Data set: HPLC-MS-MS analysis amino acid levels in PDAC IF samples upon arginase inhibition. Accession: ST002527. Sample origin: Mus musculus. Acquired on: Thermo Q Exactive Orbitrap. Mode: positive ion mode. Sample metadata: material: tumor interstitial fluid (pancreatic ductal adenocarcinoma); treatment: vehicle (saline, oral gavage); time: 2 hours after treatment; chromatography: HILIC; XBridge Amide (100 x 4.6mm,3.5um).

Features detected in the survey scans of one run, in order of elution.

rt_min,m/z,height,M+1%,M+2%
0.12,100.1119,4.6e5,-,-
0.12,183.1619,2.8e5,-,-
0.12,185.1645,2.0e5,11,-
0.12,173.2010,1.1e5,-,-
0.12,143.1541,9.2e4,-,-
0.12,169.1696,9.1e4,-,-
0.12,185.1590,8.6e4,-,-
0.12,152.1432,2.9e4,-,-
0.14,159.1489,1.7e5,-,-
0.14,115.1228,1.1e5,-,-
0.14,212.2117,6.2e4,-,-
0.14,197.2009,3.9e4,-,-
0.17,167.1541,4.1e5,10,-
0.17,238.2274,2.2e5,16,-
0.22,210.1961,2.1e5,11,-
0.22,157.1333,9.3e4,-,-
0.22,274.1056,3.9e4,-,-
0.24,182.1649,9.4e4,-,-
0.63,300.1210,3.5e4,-,-
1.04,181.0365,2.9e4,-,-
1.75,284.9718,5.6e4,-,-
1.78,202.9690,2.8e5,-,-
1.78,181.0215,2.9e4,-,-
1.88,83.0517,3.0e4,-,-
1.93,84.0573,8.5e4,-,-
2.11,83.0869,2.9e4,-,-
2.19,245.1146,6.1e4,-,-
2.21,79.0290,4.4e5,-,-
2.29,83.0340,3.5e4,-,-
2.34,320.7159,3.4e4,-,-
2.36,84.0573,8.3e4,-,-
2.39,228.8125,2.9e4,-,-
2.44,112.0616,3.6e4,-,-
2.47,84.0573,8.4e4,-,-
2.54,81.0471,3.4e4,-,-
2.67,146.0186,1.9e5,-,-
2.67,246.7837,5.8e4,-,-
2.70,121.9742,6.3e4,-,-
2.72,230.9162,4.8e4,-,-
2.72,181.0364,2.9e4,-,-
2.75,134.0711,3.9e4,-,-
2.75,122.0711,3.6e4,-,-
2.75,127.0725,3.5e4,-,-
2.75,125.0819,3.3e4,-,-
2.78,83.0515,3.4e4,-,-
2.88,96.0555,4.3e4,-,-
2.95,116.0705,5.9e5,-,-
2.95,83.0686,3.1e4,-,-
2.95,181.0201,2.8e4,-,-
3.03,491.2910,4.0e4,33,-
3.06,246.2061,1.9e5,13,-
3.08,234.1849,1.3e5,16,-
3.11,492.3230,1.8e5,27,-
3.11,81.0472,3.2e4,-,-
3.19,483.6456,3.1e4,65,-
3.24,430.3787,2.3e5,-,-
3.24,457.3200,3.3e4,-,-
3.26,462.1457,2.3e5,34,22
3.26,419.3148,1.0e5,25,-
3.26,443.3037,7.2e4,-,-
3.28,391.2836,2.6e5,27,-
3.28,429.3718,2.1e5,-,-
3.28,444.2974,1.5e5,21,-
3.28,463.3306,1.1e5,31,-
3.28,480.1561,8.1e4,-,-
3.28,429.2879,6.7e4,-,-
3.28,490.3440,5.9e4,-,-
3.28,371.3148,5.6e4,-,-
3.28,361.2730,4.3e4,-,-
3.28,385.2730,4.2e4,-,-
3.28,482.4561,3.0e4,-,-
3.31,416.2667,3.4e5,20,-
3.31,369.3509,2.5e5,28,-
3.31,488.3240,1.7e5,21,-
3.31,366.3722,1.6e5,-,-
3.31,422.2888,1.3e5,23,-
3.31,421.2840,1.1e5,-,-
3.31,403.2318,1.1e5,20,-
3.31,488.3935,1.1e5,-,-
3.31,83.0626,8.5e4,-,-
3.31,474.3780,6.6e4,-,-
3.31,344.2250,6.4e4,-,-
3.31,371.1006,6.4e4,-,-
3.31,464.3127,6.2e4,-,-
3.31,337.2731,5.7e4,-,-
3.31,372.2406,5.5e4,-,-
3.31,254.2112,5.2e4,-,-
3.31,340.3570,5.0e4,-,-
3.31,486.4508,4.7e4,-,-
3.31,436.2809,4.5e4,-,-
3.31,83.0638,3.6e4,-,-
3.31,389.2679,3.6e4,-,-
3.33,209.1533,3.2e5,12,-
3.33,460.2930,3.0e5,23,-
3.33,173.1323,1.7e5,-,-
3.33,198.1850,1.6e5,-,-
3.33,191.1427,1.2e5,-,-
3.33,209.1771,1.2e5,-,-
3.33,355.3676,1.1e5,-,-
3.33,163.1478,1.1e5,-,-
